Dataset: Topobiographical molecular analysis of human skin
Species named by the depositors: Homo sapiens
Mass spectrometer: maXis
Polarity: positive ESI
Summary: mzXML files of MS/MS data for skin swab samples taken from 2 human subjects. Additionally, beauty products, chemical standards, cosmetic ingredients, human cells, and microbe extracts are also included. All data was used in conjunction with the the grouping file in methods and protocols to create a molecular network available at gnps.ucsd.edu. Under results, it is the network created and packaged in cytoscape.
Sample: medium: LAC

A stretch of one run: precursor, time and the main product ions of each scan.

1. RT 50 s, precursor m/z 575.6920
mz,intensity
373.6849,100
138.0561,45
561.2918,31
374.1919,29
129.1043,20
96.0454,17
374.6876,14
562.2897,14
526.7358,12
187.0926,10
375.1893,10
375.6920,10
186.0752,9
552.6592,9
563.3049,9
418.2309,9
513.0408,9
242.1280,9
195.1163,8
330.1763,8
465.9836,8
536.7705,8
97.0322,8
462.9745,7
307.0373,7
283.1837,7
331.1347,7
472.2589,7

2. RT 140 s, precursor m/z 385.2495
mz,intensity
215.1430,100
385.2518,96
272.1642,72
216.1462,18
268.1665,16
264.7382,14
274.9112,13
155.0830,12
232.8655,11
310.1817,11
238.8982,11
328.7863,10
340.2438,10
243.1252,10
227.1587,10
323.1559,10
339.2451,10
383.6947,10
341.2489,10
383.3246,10
225.1577,9
320.8860,9
342.2136,9
239.0735,9
244.1745,9
278.1325,9
287.9764,9
244.1030,9

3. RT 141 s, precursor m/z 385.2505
mz,intensity
215.1425,100
272.1628,46
337.3962,19
174.0997,16
273.8339,16
110.0750,15
311.1528,14
254.1545,14
328.6745,14
155.0860,14
292.8094,13
216.1445,13
375.0677,13
209.9036,12
127.0880,12
339.1447,12
133.0555,12
136.0633,12
214.9211,12
340.2150,12
302.1672,11
149.0256,11
339.2436,11
362.1957,11
296.1678,11
111.0735,11
297.1990,11
375.1370,11

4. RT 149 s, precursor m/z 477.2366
mz,intensity
477.2392,100
197.1343,8
307.1975,8
412.1605,8
273.1235,7
461.6958,7
135.0890,7
344.0372,7
215.1427,6
400.8446,6
463.1927,6
263.1097,6
332.1198,6
136.0778,6
285.1953,6
318.1805,6
356.7093,6
251.1604,5
435.3684,5
443.8250,5
449.2550,5
241.0024,5
285.8204,5
386.8138,4
422.2350,4
303.0564,4
374.1361,4
441.9833,4

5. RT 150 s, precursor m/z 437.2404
mz,intensity
437.2401,100
372.1345,12
268.3066,11
349.8199,11
314.6674,10
200.1083,10
217.1281,10
347.0541,10
268.8737,9
332.1415,9
212.9197,9
302.9560,9
95.0617,8
390.9358,8
292.1326,8
323.2274,8
212.1311,8
344.1405,8
222.1299,8
156.0827,7
376.1855,7
117.0567,7
319.1817,7
357.2128,7
125.9873,7
335.9365,7
367.1521,7
333.2697,7

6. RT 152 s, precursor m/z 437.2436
mz,intensity
437.2439,100
343.1819,12
159.0988,11
215.1281,11
270.8439,11
397.4750,11
236.1212,10
263.0969,10
276.0765,10
252.1006,10
296.8596,10
314.6568,9
132.1028,9
344.1774,8
93.0461,8
185.1065,8
327.1223,8
375.0099,8
322.2056,8
326.1446,8
428.2187,8
313.9516,7
351.8838,7
296.0617,7
383.1534,7
311.9883,7
355.1483,7
254.8586,7

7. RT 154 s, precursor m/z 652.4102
mz,intensity
244.1355,100
310.2204,30
440.2549,19
441.2650,16
652.4079,16
527.6901,15
479.1701,15
593.4990,14
476.7743,14
575.6877,13
410.2941,13
226.1161,13
344.1959,13
315.1757,12
170.1414,12
186.1796,12
245.1350,11
440.9470,11
211.1473,11
348.0811,11
582.7864,11
253.1470,10
264.1496,10
570.2985,10
532.0027,10
147.0753,10
381.2957,10
531.3194,10

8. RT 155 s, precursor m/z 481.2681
mz,intensity
481.2685,100
478.7585,17
338.2077,16
475.7542,16
229.1595,15
444.9445,15
376.9420,14
96.0473,13
391.1718,13
477.2347,13
133.0633,13
387.8510,13
472.7094,13
317.2092,12
437.9201,12
295.9009,12
435.1568,12
222.9102,12
240.1017,12
120.0821,12
168.0672,12
296.1541,11
420.8711,11
224.1740,11
301.1585,11
375.8886,11
417.2109,11
156.1498,11

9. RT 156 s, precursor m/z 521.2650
mz,intensity
521.2653,100
498.4954,11
451.4997,6
453.2603,6
489.4945,6
481.0004,6
229.9278,6
424.0187,6
395.4870,5
425.0103,5
132.9683,5
232.9226,5
304.0995,5
389.2349,5
225.9373,4
224.0757,4
479.2050,4
480.4841,4
507.4962,4
313.2261,4
136.0728,4
417.7799,4
495.1750,4
415.7335,4
433.4905,4
519.5256,4
246.8983,4
247.9369,4

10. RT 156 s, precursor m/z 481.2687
mz,intensity
481.2700,100
478.2542,17
424.2644,16
405.1166,12
462.7733,12
133.0653,12
441.2185,12
409.7253,11
243.1283,11
460.5469,11
246.1582,10
477.2434,10
136.0662,10
245.1140,10
394.2487,10
405.7053,10
435.2314,10
382.7563,9
407.0083,9
414.1049,9
444.2041,9
186.1064,9
388.1253,9
479.2180,9
150.0617,9
385.0711,9
170.0636,9
357.1526,9

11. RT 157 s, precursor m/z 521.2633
mz,intensity
521.2635,100
498.5043,15
480.4901,10
510.0025,10
95.0112,7
346.6911,7
490.0060,7
234.9644,7
246.9327,7
454.9513,7
489.4910,7
480.4553,6
417.2272,6
472.6749,6
472.0394,6
515.6027,6
295.1590,6
387.7296,6
468.2359,6
312.1324,6
519.0634,6
510.5391,6
281.0523,5
480.9786,5
244.1279,5
518.7734,5
133.0922,5
175.9916,5

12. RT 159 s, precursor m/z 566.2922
mz,intensity
566.2983,100
550.4171,22
229.1573,21
399.3130,20
532.0439,19
159.0887,19
491.7730,18
464.4992,17
498.2690,16
164.0766,16
361.1895,16
181.0940,16
186.1254,16
250.1748,16
287.1467,15
553.8099,15
421.0587,15
427.9841,14
481.7635,14
317.1419,14
486.7710,14
423.4701,13
558.3264,13
564.3273,13
294.1450,12
422.7582,12
495.1794,12
448.2565,12
